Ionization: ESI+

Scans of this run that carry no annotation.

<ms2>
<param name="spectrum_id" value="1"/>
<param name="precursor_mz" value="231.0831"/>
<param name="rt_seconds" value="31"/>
<mz_values>109.065 117.957 124.112 149.024 152.990 154.099 166.039 187.053 188.119 196.094 213.115 221.032 222.086 231.081</mz_values>
<intensity_values>57 44 57 52 42 97 46 48 44 52 44 48 57 999</intensity_values>
</ms2>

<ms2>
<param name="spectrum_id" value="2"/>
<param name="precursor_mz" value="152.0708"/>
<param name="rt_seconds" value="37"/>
<mz_values>90.063 95.039 104.011 109.062 110.058 123.031 125.060 128.985 134.098 137.028 139.011 140.037 146.030 152.069</mz_values>
<intensity_values>78 68 59 68 189 90 71 136 65 189 99 115 81 999</intensity_values>
</ms2>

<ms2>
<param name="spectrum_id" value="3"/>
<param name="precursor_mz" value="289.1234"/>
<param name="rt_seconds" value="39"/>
<mz_values>112.039 157.066 157.084 167.109 168.034 212.070 213.077 230.077 231.077 246.990 250.039 258.117 267.002 270.138</mz_values>
<intensity_values>507 343 388 358 433 984 433 999 552 358 492 343 358 477</intensity_values>
</ms2>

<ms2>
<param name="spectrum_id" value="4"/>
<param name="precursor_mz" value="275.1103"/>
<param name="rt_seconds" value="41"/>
<mz_values>110.061 141.054 153.080 157.147 158.998 171.103 183.017 201.073 206.087 209.101 214.088 259.119 273.074 275.108</mz_values>
<intensity_values>39 36 51 38 48 50 39 41 36 36 51 113 36 999</intensity_values>
</ms2>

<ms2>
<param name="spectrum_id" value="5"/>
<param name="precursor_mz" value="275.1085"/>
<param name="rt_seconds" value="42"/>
<mz_values>107.049 111.041 116.990 141.023 153.032 160.084 163.992 168.075 174.052 181.082 211.026 221.033 259.114 275.108</mz_values>
<intensity_values>32 29 42 28 34 34 34 39 33 32 29 31 41 999</intensity_values>
</ms2>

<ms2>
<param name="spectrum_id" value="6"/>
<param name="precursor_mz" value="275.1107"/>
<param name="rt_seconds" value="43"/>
<mz_values>103.038 127.074 159.078 165.051 186.045 200.069 217.098 218.129 224.071 257.106 257.184 259.116 264.169 275.107</mz_values>
<intensity_values>72 144 69 72 115 63 92 77 75 69 92 146 69 999</intensity_values>
</ms2>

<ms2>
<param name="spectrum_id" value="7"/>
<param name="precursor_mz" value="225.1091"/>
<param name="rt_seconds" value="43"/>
<mz_values>81.075 83.049 116.067 121.024 122.092 153.028 162.060 165.036 165.054 167.104 168.060 178.088 207.090 225.110</mz_values>
<intensity_values>71 91 71 71 74 82 77 82 115 71 82 77 82 999</intensity_values>
</ms2>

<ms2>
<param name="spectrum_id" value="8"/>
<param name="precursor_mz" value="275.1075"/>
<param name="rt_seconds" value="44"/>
<mz_values>106.974 118.049 123.079 130.076 141.017 153.039 165.052 205.074 231.089 241.000 246.080 250.113 259.111 275.109</mz_values>
<intensity_values>72 91 69 77 91 105 105 72 77 89 83 108 108 999</intensity_values>
</ms2>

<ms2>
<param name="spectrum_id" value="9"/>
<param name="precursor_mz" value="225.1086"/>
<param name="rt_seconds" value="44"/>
<mz_values>97.061 113.062 139.032 148.054 164.110 165.128 166.066 167.000 171.088 187.099 196.096 206.082 208.063 225.108</mz_values>
<intensity_values>70 70 78 90 75 78 70 107 81 67 67 73 119 999</intensity_values>
</ms2>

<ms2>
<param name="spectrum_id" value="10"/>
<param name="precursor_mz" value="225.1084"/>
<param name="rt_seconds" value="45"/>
<mz_values>122.023 123.082 126.082 154.942 161.138 199.008 206.078 207.095 207.140 209.150 214.078 215.061 219.963 225.109</mz_values>
<intensity_values>88 58 64 120 58 99 149 82 70 79 96 96 73 999</intensity_values>
</ms2>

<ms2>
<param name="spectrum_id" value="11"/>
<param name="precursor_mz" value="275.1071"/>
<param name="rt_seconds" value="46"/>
<mz_values>83.085 109.067 124.076 139.069 141.094 146.055 167.008 201.038 205.084 209.076 219.043 223.132 225.024 259.113</mz_values>
<intensity_values>647 999 852 647 911 941 794 999 705 911 852 794 617 941</intensity_values>
</ms2>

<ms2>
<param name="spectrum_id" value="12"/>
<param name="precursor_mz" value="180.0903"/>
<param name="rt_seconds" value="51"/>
<mz_values>98.980 111.037 118.047 123.044 125.094 143.104 145.017 145.054 156.085 157.088 162.085 171.083 171.220 180.091</mz_values>
<intensity_values>83 90 77 86 166 160 99 80 67 70 189 999 80 522</intensity_values>
</ms2>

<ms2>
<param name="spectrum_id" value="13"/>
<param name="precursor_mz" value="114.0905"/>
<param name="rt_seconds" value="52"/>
<mz_values>80.058 87.082 114.091</mz_values>
<intensity_values>75 45 999</intensity_values>
</ms2>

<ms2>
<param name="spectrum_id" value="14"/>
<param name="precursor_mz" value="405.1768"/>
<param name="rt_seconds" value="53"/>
<mz_values>152.040 181.052 183.109 184.110 205.136 217.073 223.136 233.092 245.068 249.162 263.078 329.126 359.173 405.173</mz_values>
<intensity_values>110 264 120 100 124 438 117 120 999 117 401 120 167 147</intensity_values>
</ms2>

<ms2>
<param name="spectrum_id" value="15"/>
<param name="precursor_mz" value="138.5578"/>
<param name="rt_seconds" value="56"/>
<mz_values>79.049 91.043 93.033 98.012 104.026 111.043 116.031 121.021 126.043</mz_values>
<intensity_values>155 178 237 207 207 259 259 126 999</intensity_values>
</ms2>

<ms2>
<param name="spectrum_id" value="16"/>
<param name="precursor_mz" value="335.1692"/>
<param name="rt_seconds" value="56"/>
<mz_values>97.030 109.026 137.049 147.985 151.096 180.092 189.010 199.065 213.071 242.155 285.092 317.143 333.167 335.168</mz_values>
<intensity_values>106 76 67 67 76 79 94 140 70 73 85 94 191 999</intensity_values>
</ms2>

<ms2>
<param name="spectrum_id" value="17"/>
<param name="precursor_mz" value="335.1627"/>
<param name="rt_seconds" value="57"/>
<mz_values>86.103 111.082 127.033 137.058 155.011 181.080 192.983 215.042 220.141 241.074 265.108 268.132 293.294 313.057</mz_values>
<intensity_values>777 694 749 666 694 666 722 999 722 805 916 971 805 916</intensity_values>
</ms2>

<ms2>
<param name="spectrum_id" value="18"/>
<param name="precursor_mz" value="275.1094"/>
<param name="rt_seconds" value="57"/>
<mz_values>112.040 113.965 117.053 154.053 181.055 197.082 212.079 237.024 239.085 241.012 241.129 253.055 256.124 275.109</mz_values>
<intensity_values>18 21 25 23 22 35 28 35 36 31 21 50 26 999</intensity_values>
</ms2>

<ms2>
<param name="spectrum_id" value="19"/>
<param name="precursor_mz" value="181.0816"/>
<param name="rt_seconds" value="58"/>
<mz_values>111.085 115.943 124.048 125.054 133.078 137.018 149.030 154.056 162.053 165.085 168.037 171.080 179.029 181.082</mz_values>
<intensity_values>54 37 71 37 40 59 49 42 40 92 94 148 54 999</intensity_values>
</ms2>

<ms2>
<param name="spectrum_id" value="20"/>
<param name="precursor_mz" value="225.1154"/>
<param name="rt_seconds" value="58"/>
<mz_values>95.050 139.082 155.071 156.992 161.097 170.075 177.038 177.067 180.099 189.004 207.096 207.115 208.056 223.053</mz_values>
<intensity_values>449 632 388 408 938 449 490 408 428 408 754 999 490 490</intensity_values>
</ms2>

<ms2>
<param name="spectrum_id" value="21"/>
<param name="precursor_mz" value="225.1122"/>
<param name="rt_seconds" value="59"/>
<mz_values>95.083 122.051 136.931 138.056 139.035 150.045 151.080 158.994 162.056 191.136 196.026 203.058 208.107 225.109</mz_values>
<intensity_values>47 55 63 75 47 86 149 47 55 50 58 99 77 999</intensity_values>
</ms2>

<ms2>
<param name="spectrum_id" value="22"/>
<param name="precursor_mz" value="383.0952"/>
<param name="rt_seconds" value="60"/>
<mz_values>177.041 181.083 183.101 186.998 188.029 204.100 223.089 225.108 226.099 243.089 292.959 316.119 368.201 383.099</mz_values>
<intensity_values>71 212 178 77 71 145 71 753 77 95 92 120 77 999</intensity_values>
</ms2>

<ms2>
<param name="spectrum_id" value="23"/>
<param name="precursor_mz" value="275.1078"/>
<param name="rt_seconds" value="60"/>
<mz_values>111.950 146.060 166.996 181.084 198.110 204.248 217.041 217.108 221.121 252.086 260.120 275.108</mz_values>
<intensity_values>29 31 32 21 23 33 37 21 32 26 24 999</intensity_values>
</ms2>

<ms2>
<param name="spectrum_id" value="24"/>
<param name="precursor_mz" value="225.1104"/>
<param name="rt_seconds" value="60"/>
<mz_values>79.042 98.975 125.093 155.056 159.979 176.030 187.091 189.128 194.088 207.060 207.095 207.151 208.097 225.111</mz_values>
<intensity_values>77 85 80 71 74 65 162 57 74 51 122 68 60 999</intensity_values>
</ms2>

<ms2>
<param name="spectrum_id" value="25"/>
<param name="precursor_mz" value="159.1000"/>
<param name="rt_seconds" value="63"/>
<mz_values>81.067 95.087 97.063 99.113 116.975 123.079 126.044 128.019 139.019 141.090 142.093 144.047 146.044 159.098</mz_values>
<intensity_values>46 39 377 29 39 96 109 37 29 999 40 83 48 64</intensity_values>
</ms2>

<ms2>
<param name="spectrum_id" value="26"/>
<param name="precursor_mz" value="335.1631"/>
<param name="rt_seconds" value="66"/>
<mz_values>103.037 143.033 167.070 180.091 181.084 195.117 197.076 201.094 223.061 229.085 264.960 265.064 305.098 335.167</mz_values>
<intensity_values>52 128 83 67 65 58 65 105 54 67 63 74 60 999</intensity_values>
</ms2>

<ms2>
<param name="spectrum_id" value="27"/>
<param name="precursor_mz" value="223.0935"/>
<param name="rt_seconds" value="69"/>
<mz_values>81.034 121.097 124.052 127.069 135.041 136.924 137.033 154.053 159.968 179.105 189.118 203.068 213.095 223.092</mz_values>
<intensity_values>41 41 47 61 43 53 63 65 59 53 51 57 65 999</intensity_values>
</ms2>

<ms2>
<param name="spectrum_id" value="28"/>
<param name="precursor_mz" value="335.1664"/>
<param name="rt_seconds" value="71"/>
<mz_values>119.049 133.084 169.017 193.007 209.083 212.065 214.026 221.068 231.050 243.055 278.058 306.015 333.141 335.168</mz_values>
<intensity_values>56 42 46 52 44 52 60 52 40 90 54 46 98 999</intensity_values>
</ms2>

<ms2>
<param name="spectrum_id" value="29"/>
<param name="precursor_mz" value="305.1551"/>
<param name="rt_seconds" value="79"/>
<mz_values>85.068 114.949 153.053 153.088 165.037 181.091 236.060 241.274 251.019 275.027 279.085 287.018 303.134 305.156</mz_values>
<intensity_values>79 88 70 73 106 73 91 97 115 73 76 79 173 999</intensity_values>
</ms2>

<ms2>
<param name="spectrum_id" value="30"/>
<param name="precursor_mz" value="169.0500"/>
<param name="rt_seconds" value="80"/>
<mz_values>97.064 109.031 109.064 125.058 126.030 127.109 138.043 141.053 146.976 151.075 153.090 156.983 160.054 169.047</mz_values>
<intensity_values>58 161 142 105 341 72 58 289 64 67 64 92 67 999</intensity_values>
</ms2>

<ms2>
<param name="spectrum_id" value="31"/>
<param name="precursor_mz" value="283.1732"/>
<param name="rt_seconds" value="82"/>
<mz_values>89.061 133.086 139.002 177.111 181.988 190.974 195.054 195.126 212.134 213.016 213.058 225.117 241.189 257.067</mz_values>
<intensity_values>666 999 236 505 269 236 301 226 290 226 494 505 258 398</intensity_values>
</ms2>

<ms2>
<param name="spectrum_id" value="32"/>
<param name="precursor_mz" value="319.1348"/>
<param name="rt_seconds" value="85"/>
<mz_values>115.074 139.006 142.096 158.903 172.132 177.093 217.122 259.095 277.040 281.140 295.043 303.141 317.162 319.136</mz_values>
<intensity_values>59 64 62 80 99 72 96 67 139 80 59 225 123 999</intensity_values>
</ms2>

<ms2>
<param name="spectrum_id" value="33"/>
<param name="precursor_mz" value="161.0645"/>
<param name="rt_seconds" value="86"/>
<mz_values>99.044 100.996 111.044 120.035 126.042 129.040 137.040 138.044 139.051 147.047 148.058 150.067 154.029 161.063</mz_values>
<intensity_values>47 62 47 70 147 87 80 67 147 97 87 47 70 999</intensity_values>
</ms2>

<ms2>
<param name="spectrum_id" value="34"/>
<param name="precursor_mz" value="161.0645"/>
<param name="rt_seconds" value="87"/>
<mz_values>105.034 126.042 129.038 135.049 137.036 137.986 139.045 145.018 148.057 161.064</mz_values>
<intensity_values>60 215 93 75 75 88 148 83 114 999</intensity_values>
</ms2>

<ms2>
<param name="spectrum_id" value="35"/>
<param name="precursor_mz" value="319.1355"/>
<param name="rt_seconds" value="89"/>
<mz_values>111.089 139.050 143.047 143.156 151.097 172.950 189.089 231.079 261.077 263.079 286.083 303.112 303.137 319.136</mz_values>
<intensity_values>37 38 34 31 31 33 46 33 34 35 37 67 63 999</intensity_values>
</ms2>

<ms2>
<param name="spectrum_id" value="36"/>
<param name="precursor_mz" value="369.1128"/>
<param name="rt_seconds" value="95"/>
<mz_values>112.990 115.999 186.989 217.084 250.092 252.081 259.091 277.099 319.084 321.119 324.203 332.132 336.217 369.112</mz_values>
<intensity_values>66 64 59 81 56 54 76 166 56 999 54 56 64 203</intensity_values>
</ms2>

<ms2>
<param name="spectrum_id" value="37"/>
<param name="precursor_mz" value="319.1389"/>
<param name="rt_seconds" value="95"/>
<mz_values>123.059 141.052 143.013 182.076 212.096 219.052 223.089 230.063 233.077 259.116 275.054 303.123 303.153 319.135</mz_values>
<intensity_values>85 94 67 62 91 67 70 79 59 100 79 79 217 999</intensity_values>
</ms2>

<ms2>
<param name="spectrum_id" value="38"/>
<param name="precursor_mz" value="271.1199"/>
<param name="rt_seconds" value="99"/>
<mz_values>123.046 168.051 181.048 186.096 195.129 212.008 212.070 219.006 219.144 226.174 228.117 238.080 241.082 271.117</mz_values>
<intensity_values>97 118 159 190 121 111 104 97 104 114 335 107 107 999</intensity_values>
</ms2>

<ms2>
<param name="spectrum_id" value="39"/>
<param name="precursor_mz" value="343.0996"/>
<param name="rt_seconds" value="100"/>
<mz_values>93.067 99.046 137.053 140.037 155.074 181.049 185.079 193.048 255.057 285.109 317.059 325.096 341.122 341.156</mz_values>
<intensity_values>92 71 94 79 79 999 215 113 97 97 113 87 126 129</intensity_values>
</ms2>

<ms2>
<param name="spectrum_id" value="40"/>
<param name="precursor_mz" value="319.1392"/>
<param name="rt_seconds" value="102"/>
<mz_values>85.039 100.085 137.024 142.996 161.063 169.046 179.016 186.083 227.092 261.130 262.139 303.131 303.157 319.136</mz_values>
<intensity_values>38 42 40 39 45 39 36 49 43 102 68 42 47 999</intensity_values>
</ms2>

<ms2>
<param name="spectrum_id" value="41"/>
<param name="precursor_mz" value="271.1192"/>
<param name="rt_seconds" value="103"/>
<mz_values>151.097 153.073 158.059 168.053 169.062 195.095 202.984 212.044 212.075 223.040 228.112 251.140 253.164 271.118</mz_values>
<intensity_values>86 83 67 95 73 108 73 70 204 83 299 76 89 999</intensity_values>
</ms2>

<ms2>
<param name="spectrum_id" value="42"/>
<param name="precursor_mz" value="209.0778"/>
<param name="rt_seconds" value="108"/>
<mz_values>81.032 97.061 101.060 109.059 125.985 146.997 148.984 149.059 149.092 150.091 153.088 169.114 185.013 209.076</mz_values>
<intensity_values>114 84 94 101 121 81 81 77 71 81 71 74 81 999</intensity_values>
</ms2>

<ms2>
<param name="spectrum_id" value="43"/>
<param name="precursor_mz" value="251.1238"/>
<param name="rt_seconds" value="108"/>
<mz_values>89.058 129.958 147.104 148.013 163.025 163.109 165.997 183.053 189.091 193.065 206.979 207.100 213.060 251.127</mz_values>
<intensity_values>41 45 43 38 50 47 38 43 47 43 47 60 50 999</intensity_values>
</ms2>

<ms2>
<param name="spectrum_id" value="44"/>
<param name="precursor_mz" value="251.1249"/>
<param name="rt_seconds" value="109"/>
<mz_values>89.055 135.037 140.077 141.013 151.065 158.087 167.908 177.012 179.043 185.094 189.035 193.066 218.037 251.127</mz_values>
<intensity_values>55 55 63 70 46 68 59 59 80 65 59 61 46 999</intensity_values>
</ms2>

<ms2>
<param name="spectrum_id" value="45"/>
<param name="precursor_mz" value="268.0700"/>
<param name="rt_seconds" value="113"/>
<mz_values>83.086 99.078 121.100 161.054 177.123 187.080 193.043 201.052 208.104 209.110 225.070 249.101 249.143 268.071</mz_values>
<intensity_values>450 577 310 366 436 380 478 394 422 858 408 380 703 999</intensity_values>
</ms2>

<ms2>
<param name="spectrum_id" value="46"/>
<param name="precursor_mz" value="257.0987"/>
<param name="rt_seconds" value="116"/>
<mz_values>85.068 99.046 123.068 127.040 149.059 185.081 187.049 196.997 211.070 217.035 234.047 235.049 239.120 257.100</mz_values>
<intensity_values>42 49 43 47 42 103 39 44 42 60 51 55 51 999</intensity_values>
</ms2>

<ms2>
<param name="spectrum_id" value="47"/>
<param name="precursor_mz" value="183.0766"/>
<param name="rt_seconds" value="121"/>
<mz_values>123.076 125.058 139.052 141.958 141.973 145.015 148.056 153.052 154.062 159.964 161.065 164.107 165.085 183.077</mz_values>
<intensity_values>26 43 37 38 27 32 23 109 68 33 215 34 35 999</intensity_values>
</ms2>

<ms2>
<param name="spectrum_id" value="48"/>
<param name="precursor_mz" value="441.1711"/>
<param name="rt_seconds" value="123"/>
<mz_values>95.021 133.078 135.115 165.061 170.059 173.129 191.036 201.029 304.088 331.051 411.155 439.165 439.212 441.174</mz_values>
<intensity_values>67 67 74 70 72 90 88 72 67 67 93 79 199 999</intensity_values>
</ms2>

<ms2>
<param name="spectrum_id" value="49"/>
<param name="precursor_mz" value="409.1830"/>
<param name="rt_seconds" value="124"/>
<mz_values>145.018 163.029 189.044 205.085 221.039 233.062 251.132 321.129 337.824 365.150 391.199 407.158 407.186 409.184</mz_values>
<intensity_values>115 119 79 87 65 100 65 62 68 378 105 85 63 999</intensity_values>
</ms2>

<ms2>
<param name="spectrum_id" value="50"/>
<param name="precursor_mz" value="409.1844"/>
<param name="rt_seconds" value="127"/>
<mz_values>99.049 209.074 220.091 221.081 225.046 227.048 243.048 283.167 303.096 311.067 319.119 391.195 392.201 407.184</mz_values>
<intensity_values>109 136 126 133 136 112 129 112 115 112 136 999 156 578</intensity_values>
</ms2>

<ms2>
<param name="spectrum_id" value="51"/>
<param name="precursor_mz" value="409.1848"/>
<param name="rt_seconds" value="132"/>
<mz_values>173.069 180.162 188.109 209.120 214.085 259.130 279.105 305.127 321.072 338.666 391.197 392.186 407.187 409.184</mz_values>
<intensity_values>40 28 28 40 34 30 28 25 30 33 38 32 160 999</intensity_values>
</ms2>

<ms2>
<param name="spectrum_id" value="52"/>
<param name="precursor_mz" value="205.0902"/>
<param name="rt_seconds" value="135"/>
<mz_values>126.045 139.049 144.994 145.017 161.062 162.063 163.026 174.071 181.036 181.065 183.077 185.075 189.044 205.090</mz_values>
<intensity_values>17 22 14 52 61 14 50 15 14 15 125 14 33 999</intensity_values>
</ms2>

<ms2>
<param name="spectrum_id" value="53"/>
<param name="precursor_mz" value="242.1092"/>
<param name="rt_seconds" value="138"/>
<mz_values>99.041 107.083 139.070 148.051 153.128 172.072 188.051 189.042 198.081 207.138 219.051 220.096 229.095 242.110</mz_values>
<intensity_values>64 71 64 57 55 52 64 52 64 88 71 147 52 999</intensity_values>
</ms2>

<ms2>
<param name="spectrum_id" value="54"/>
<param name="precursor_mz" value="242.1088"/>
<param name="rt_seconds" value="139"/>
<mz_values>123.079 145.013 145.047 149.105 151.048 175.027 176.079 183.077 202.110 220.093 221.104 222.078 223.133 242.109</mz_values>
<intensity_values>85 61 63 59 63 65 68 82 68 129 65 72 66 999</intensity_values>
</ms2>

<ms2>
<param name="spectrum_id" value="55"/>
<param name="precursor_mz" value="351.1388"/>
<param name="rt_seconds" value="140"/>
<mz_values>97.103 132.039 183.062 186.076 198.959 220.065 242.082 251.846 269.086 305.109 317.157 333.200 333.297 349.174</mz_values>
<intensity_values>250 250 355 259 355 259 336 317 259 298 269 269 259 999</intensity_values>
</ms2>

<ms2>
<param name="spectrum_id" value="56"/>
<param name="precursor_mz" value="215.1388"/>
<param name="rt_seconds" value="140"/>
<mz_values>102.056 113.034 127.106 155.054 155.106 156.111 168.096 168.142 169.128 173.062 182.055 194.065 199.100 215.140</mz_values>
<intensity_values>65 110 62 60 180 161 74 58 67 82 67 70 122 999</intensity_values>
</ms2>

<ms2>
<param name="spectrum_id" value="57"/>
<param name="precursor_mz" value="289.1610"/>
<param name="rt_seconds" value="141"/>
<mz_values>124.044 128.067 131.032 131.083 143.107 149.093 151.061 163.129 174.056 184.983 217.127 273.194 283.104 289.162</mz_values>
<intensity_values>71 90 81 74 87 74 71 81 71 77 84 87 90 999</intensity_values>
</ms2>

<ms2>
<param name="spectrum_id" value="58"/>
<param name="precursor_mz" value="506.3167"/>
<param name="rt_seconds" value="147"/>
<mz_values>89.059 101.059 133.085 163.075 177.111 189.108 265.138 266.148 267.165 307.013 489.289 490.290 491.293 506.318</mz_values>
<intensity_values>132 53 134 72 180 64 71 46 53 48 999 291 85 242</intensity_values>
</ms2>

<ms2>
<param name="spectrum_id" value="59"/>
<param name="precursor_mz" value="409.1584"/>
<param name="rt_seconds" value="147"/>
<mz_values>178.963 223.091 224.088 232.024 235.054 240.094 243.101 279.075 285.024 303.094 319.091 391.169 407.225 409.153</mz_values>
<intensity_values>45 40 55 39 38 75 55 36 48 54 36 43 999 837</intensity_values>
</ms2>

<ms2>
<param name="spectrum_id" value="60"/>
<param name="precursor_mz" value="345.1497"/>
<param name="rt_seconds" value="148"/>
<mz_values>123.042 151.044 151.072 167.113 179.103 181.050 193.044 199.102 209.002 243.144 258.076 314.062 337.122 345.153</mz_values>
<intensity_values>53 41 50 38 57 109 36 44 37 42 69 62 40 999</intensity_values>
</ms2>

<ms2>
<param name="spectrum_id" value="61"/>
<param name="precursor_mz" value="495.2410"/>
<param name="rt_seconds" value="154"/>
<mz_values>211.075 249.094 251.126 267.157 268.162 277.122 279.142 295.132 297.148 317.142 437.236 479.275 493.260 495.240</mz_values>
<intensity_values>57 36 67 59 38 119 49 97 57 57 65 37 67 999</intensity_values>
</ms2>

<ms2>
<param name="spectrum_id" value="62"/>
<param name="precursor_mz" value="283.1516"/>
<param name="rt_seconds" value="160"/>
<mz_values>99.078 123.041 124.043 126.102 156.010 165.089 167.070 183.103 207.089 225.107 247.125 265.146 281.138 283.151</mz_values>
<intensity_values>84 894 135 80 111 106 89 114 77 150 72 119 84 999</intensity_values>
</ms2>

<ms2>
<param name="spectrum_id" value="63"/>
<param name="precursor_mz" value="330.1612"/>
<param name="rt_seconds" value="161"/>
<mz_values>133.083 145.015 189.040 207.052 233.066 233.108 237.085 242.111 277.132 286.137 307.108 308.148 311.127 330.161</mz_values>
<intensity_values>28 42 29 25 27 26 37 30 32 43 46 112 53 999</intensity_values>
</ms2>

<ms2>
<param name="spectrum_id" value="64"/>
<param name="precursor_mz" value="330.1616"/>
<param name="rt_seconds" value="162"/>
<mz_values>133.090 142.999 145.017 155.103 158.088 161.063 163.026 181.048 242.119 251.077 286.136 308.149 311.135 330.162</mz_values>
<intensity_values>31 29 31 37 27 41 33 41 26 39 55 93 28 999</intensity_values>
</ms2>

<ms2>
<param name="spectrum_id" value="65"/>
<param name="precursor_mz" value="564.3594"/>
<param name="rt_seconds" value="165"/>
<mz_values>87.045 89.059 103.038 133.084 177.112 221.136 267.154 323.148 353.219 517.280 547.330 548.337 549.340 564.362</mz_values>
<intensity_values>51 289 86 338 251 80 151 66 48 41 923 255 68 999</intensity_values>
</ms2>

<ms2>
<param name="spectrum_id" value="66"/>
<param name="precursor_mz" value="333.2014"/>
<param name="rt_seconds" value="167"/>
<mz_values>87.042 89.059 90.061 101.059 133.085 134.090 145.085 170.105 177.114 189.109 192.118 215.126 221.139 283.176</mz_values>
<intensity_values>67 684 93 172 999 95 153 82 256 129 112 80 90 58</intensity_values>
</ms2>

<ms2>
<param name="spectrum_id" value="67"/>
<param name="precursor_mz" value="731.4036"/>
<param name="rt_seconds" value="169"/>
<mz_values>728.456 731.404</mz_values>
<intensity_values>10 999</intensity_values>
</ms2>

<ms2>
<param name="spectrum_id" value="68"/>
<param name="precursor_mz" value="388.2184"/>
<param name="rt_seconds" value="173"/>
<mz_values>89.059 101.059 133.085 144.076 145.085 166.090 177.112 194.102 261.132 305.154 317.157 349.182 361.182 388.217</mz_values>
<intensity_values>999 130 669 94 107 82 169 134 82 165 95 317 175 124</intensity_values>
</ms2>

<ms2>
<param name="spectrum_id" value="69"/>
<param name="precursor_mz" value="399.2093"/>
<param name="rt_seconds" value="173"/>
<mz_values>89.059 133.085 225.120 349.182 374.690 375.193 388.216 388.719 393.209 396.200 396.702 397.204 397.705 399.210</mz_values>
<intensity_values>36 29 11 16 18 12 21 16 23 26 199 59 13 999</intensity_values>
</ms2>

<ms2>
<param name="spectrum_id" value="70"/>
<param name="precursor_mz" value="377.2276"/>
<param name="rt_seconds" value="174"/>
<mz_values>89.059 101.059 133.085 139.086 145.085 161.099 177.111 183.111 189.112 192.119 214.129 221.138 236.145 283.173</mz_values>
<intensity_values>999 93 913 70 148 74 351 66 132 59 62 73 63 69</intensity_values>
</ms2>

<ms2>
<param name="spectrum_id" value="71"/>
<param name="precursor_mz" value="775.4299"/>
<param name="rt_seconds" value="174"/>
<mz_values>133.085 754.448 771.474 772.480 775.430</mz_values>
<intensity_values>7 7 16 7 999</intensity_values>
</ms2>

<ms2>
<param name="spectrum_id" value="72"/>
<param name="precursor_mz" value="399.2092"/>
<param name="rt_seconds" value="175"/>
<mz_values>89.059 133.083 167.070 177.112 211.093 217.085 247.100 330.107 383.152 388.215 396.200 396.702 397.209 399.209</mz_values>
<intensity_values>38 27 35 20 206 27 21 24 39 24 47 185 67 999</intensity_values>
</ms2>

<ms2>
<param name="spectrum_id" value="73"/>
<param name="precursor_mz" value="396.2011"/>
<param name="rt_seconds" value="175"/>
<mz_values>89.059 133.084 145.018 196.086 211.090 233.068 261.128 305.157 374.191 388.215 388.719 393.209 394.211 396.200</mz_values>
<intensity_values>113 137 27 32 65 53 29 32 53 43 30 31 36 999</intensity_values>
</ms2>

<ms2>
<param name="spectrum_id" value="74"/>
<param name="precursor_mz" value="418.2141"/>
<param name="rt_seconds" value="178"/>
<mz_values>89.059 133.084 173.059 177.113 189.042 205.084 235.095 393.213 396.205 399.241 405.209 410.232 410.734 418.214</mz_values>
<intensity_values>106 62 35 32 23 21 24 33 34 29 28 75 28 999</intensity_values>
</ms2>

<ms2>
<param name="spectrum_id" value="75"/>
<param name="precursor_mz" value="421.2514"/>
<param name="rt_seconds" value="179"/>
<mz_values>89.059 101.058 133.085 145.085 167.070 173.061 177.111 189.113 205.086 217.086 221.137 235.095 418.717 419.220</mz_values>
<intensity_values>999 148 867 129 127 130 378 109 234 116 89 109 243 120</intensity_values>
</ms2>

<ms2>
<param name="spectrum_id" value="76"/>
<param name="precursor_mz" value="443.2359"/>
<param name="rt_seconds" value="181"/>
<mz_values>89.059 133.085 349.186 361.182 393.206 405.208 432.246 432.748 437.236 440.227 440.729 441.231 441.730 443.236</mz_values>
<intensity_values>50 45 11 9 23 13 44 18 18 55 157 57 10 999</intensity_values>
</ms2>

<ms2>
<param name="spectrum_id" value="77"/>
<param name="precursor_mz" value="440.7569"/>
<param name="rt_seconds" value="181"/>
<mz_values>89.059 133.085 177.111 233.070 261.130 269.147 305.160 349.183 393.208 418.212 421.256 432.245 432.745 437.234</mz_values>
<intensity_values>971 693 320 119 136 166 127 260 303 293 190 999 395 212</intensity_values>
</ms2>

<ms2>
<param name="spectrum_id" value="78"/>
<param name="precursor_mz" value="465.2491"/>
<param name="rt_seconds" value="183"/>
<mz_values>89.059 133.085 177.111 305.157 349.182 393.207 437.234 440.228 454.258 454.759 462.240 462.741 463.243 465.249</mz_values>
<intensity_values>55 46 20 14 19 21 16 21 78 25 243 202 68 999</intensity_values>
</ms2>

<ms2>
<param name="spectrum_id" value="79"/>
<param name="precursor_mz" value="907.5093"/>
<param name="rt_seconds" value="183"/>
<mz_values>89.060 133.086 886.533 903.559 904.556 907.509</mz_values>
<intensity_values>12 9 6 17 9 999</intensity_values>
</ms2>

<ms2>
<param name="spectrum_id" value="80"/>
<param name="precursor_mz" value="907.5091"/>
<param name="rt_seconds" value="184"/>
<mz_values>133.085 886.533 903.558 904.557 907.508</mz_values>
<intensity_values>7 7 24 11 999</intensity_values>
</ms2>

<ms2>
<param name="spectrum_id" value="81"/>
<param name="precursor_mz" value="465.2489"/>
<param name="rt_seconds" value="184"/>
<mz_values>89.060 133.085 177.111 393.208 405.210 437.236 449.232 454.258 454.763 455.260 462.240 462.742 463.243 465.249</mz_values>
<intensity_values>46 50 13 24 14 19 13 80 19 15 203 151 45 999</intensity_values>
</ms2>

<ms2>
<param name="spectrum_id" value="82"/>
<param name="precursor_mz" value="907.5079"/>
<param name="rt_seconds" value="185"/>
<mz_values>89.059 133.086 493.266 903.560 904.549 905.576 907.508</mz_values>
<intensity_values>8 10 6 18 9 6 999</intensity_values>
</ms2>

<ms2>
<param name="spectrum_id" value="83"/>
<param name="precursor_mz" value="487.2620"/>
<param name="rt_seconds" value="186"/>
<mz_values>89.060 133.085 177.111 393.208 405.206 437.235 462.238 476.272 476.773 481.261 484.253 484.756 485.255 487.262</mz_values>
<intensity_values>49 49 25 23 15 15 14 93 34 15 263 186 53 999</intensity_values>
</ms2>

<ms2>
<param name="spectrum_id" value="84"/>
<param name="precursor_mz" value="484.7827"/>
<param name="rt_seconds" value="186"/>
<mz_values>89.060 133.085 177.111 189.043 269.149 349.182 437.234 449.237 462.241 465.279 476.271 476.773 477.277 481.260</mz_values>
<intensity_values>710 865 221 173 149 145 213 150 210 140 999 580 140 178</intensity_values>
</ms2>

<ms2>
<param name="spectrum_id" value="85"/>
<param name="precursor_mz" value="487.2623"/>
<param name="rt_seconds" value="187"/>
<mz_values>89.059 133.085 177.110 393.207 437.237 462.239 476.271 476.775 477.275 484.253 484.755 485.256 485.756 487.262</mz_values>
<intensity_values>56 59 23 16 20 15 96 40 17 285 202 64 16 999</intensity_values>
</ms2>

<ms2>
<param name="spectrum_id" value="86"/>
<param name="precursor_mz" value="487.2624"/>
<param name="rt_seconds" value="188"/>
<mz_values>87.043 89.059 133.085 177.110 233.066 305.156 393.210 437.239 476.273 476.773 484.254 484.755 485.255 487.262</mz_values>
<intensity_values>22 77 100 40 23 20 23 25 99 27 274 157 61 999</intensity_values>
</ms2>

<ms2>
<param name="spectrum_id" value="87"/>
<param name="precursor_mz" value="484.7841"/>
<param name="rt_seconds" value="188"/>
<mz_values>87.045 89.059 133.085 145.086 155.098 177.112 221.136 313.177 437.239 465.279 476.272 476.775 477.278 481.264</mz_values>
<intensity_values>132 999 916 130 77 389 129 65 104 123 424 140 102 112</intensity_values>
</ms2>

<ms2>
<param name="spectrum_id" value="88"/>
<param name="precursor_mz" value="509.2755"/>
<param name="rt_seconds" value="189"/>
<mz_values>89.059 133.085 177.112 181.048 393.207 437.235 481.265 498.284 498.786 499.288 506.266 506.769 507.272 509.275</mz_values>
<intensity_values>55 61 29 41 19 19 19 100 34 19 261 175 63 999</intensity_values>
</ms2>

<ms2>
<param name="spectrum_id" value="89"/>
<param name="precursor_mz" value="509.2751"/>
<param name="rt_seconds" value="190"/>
<mz_values>89.060 133.085 177.112 181.049 437.234 481.261 493.262 498.285 498.787 506.267 506.768 507.270 507.774 509.276</mz_values>
<intensity_values>72 33 22 37 30 32 25 88 47 285 194 82 28 999</intensity_values>
</ms2>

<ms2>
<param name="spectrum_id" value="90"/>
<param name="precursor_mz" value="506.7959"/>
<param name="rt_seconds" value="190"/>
<mz_values>89.060 133.085 177.111 181.048 189.043 233.068 247.134 349.182 393.210 437.236 481.255 487.294 498.287 498.785</mz_values>
<intensity_values>641 633 338 287 155 169 130 151 144 263 125 128 999 615</intensity_values>
</ms2>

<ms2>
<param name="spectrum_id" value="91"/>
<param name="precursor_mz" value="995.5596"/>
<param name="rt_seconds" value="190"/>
<mz_values>133.084 177.113 499.191 500.190 506.273 519.143 974.585 991.607 992.618 995.561</mz_values>
<intensity_values>12 5 44 16 12 12 6 30 15 999</intensity_values>
</ms2>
